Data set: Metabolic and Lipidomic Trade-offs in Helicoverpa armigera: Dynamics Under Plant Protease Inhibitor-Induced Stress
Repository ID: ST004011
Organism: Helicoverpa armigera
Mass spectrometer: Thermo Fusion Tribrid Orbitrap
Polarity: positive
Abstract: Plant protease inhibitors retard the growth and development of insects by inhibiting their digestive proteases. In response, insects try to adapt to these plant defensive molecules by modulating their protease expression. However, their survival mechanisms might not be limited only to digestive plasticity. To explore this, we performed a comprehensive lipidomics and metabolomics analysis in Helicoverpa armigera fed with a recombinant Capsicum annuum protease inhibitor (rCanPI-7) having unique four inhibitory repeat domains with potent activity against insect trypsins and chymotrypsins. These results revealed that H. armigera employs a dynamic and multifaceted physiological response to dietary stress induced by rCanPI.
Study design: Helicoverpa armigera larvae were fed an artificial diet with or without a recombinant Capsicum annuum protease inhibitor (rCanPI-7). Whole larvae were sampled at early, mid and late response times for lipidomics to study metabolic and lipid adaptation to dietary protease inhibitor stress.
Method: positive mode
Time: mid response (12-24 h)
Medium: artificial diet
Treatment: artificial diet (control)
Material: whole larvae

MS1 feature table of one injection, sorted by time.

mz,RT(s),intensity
818.781,1052,1.1e5
954.756,1052,1.0e5
1022.744,1052,8.6e4
888.766,1052,7.4e4
534.343,1052,3.9e4
820.778,1054,7.3e4
1160.716,1054,4.4e4
599.380,1055,1.4e5
621.393,1055,1.2e5
577.869,1055,1.1e5
1090.731,1055,7.4e4
1158.718,1055,7.1e4
354.894,1055,6.5e4
891.783,1055,4.0e4
789.802,1055,3.9e4
824.794,1055,3.4e4
755.808,1055,3.4e4
555.354,1057,1.9e5
1024.740,1057,6.4e4
857.789,1057,4.5e4
926.776,1057,3.8e4
823.796,1057,3.6e4
794.816,1059,8.3e4
643.406,1059,7.6e4
761.823,1059,7.2e4
726.829,1059,5.7e4
858.788,1059,4.4e4
892.781,1059,3.7e4
577.367,1061,1.6e5
366.109,1061,6.9e4
665.419,1061,4.8e4
478.975,1061,4.1e4
709.445,1061,3.6e4
960.770,1061,3.4e4
226.951,1063,4.6e5
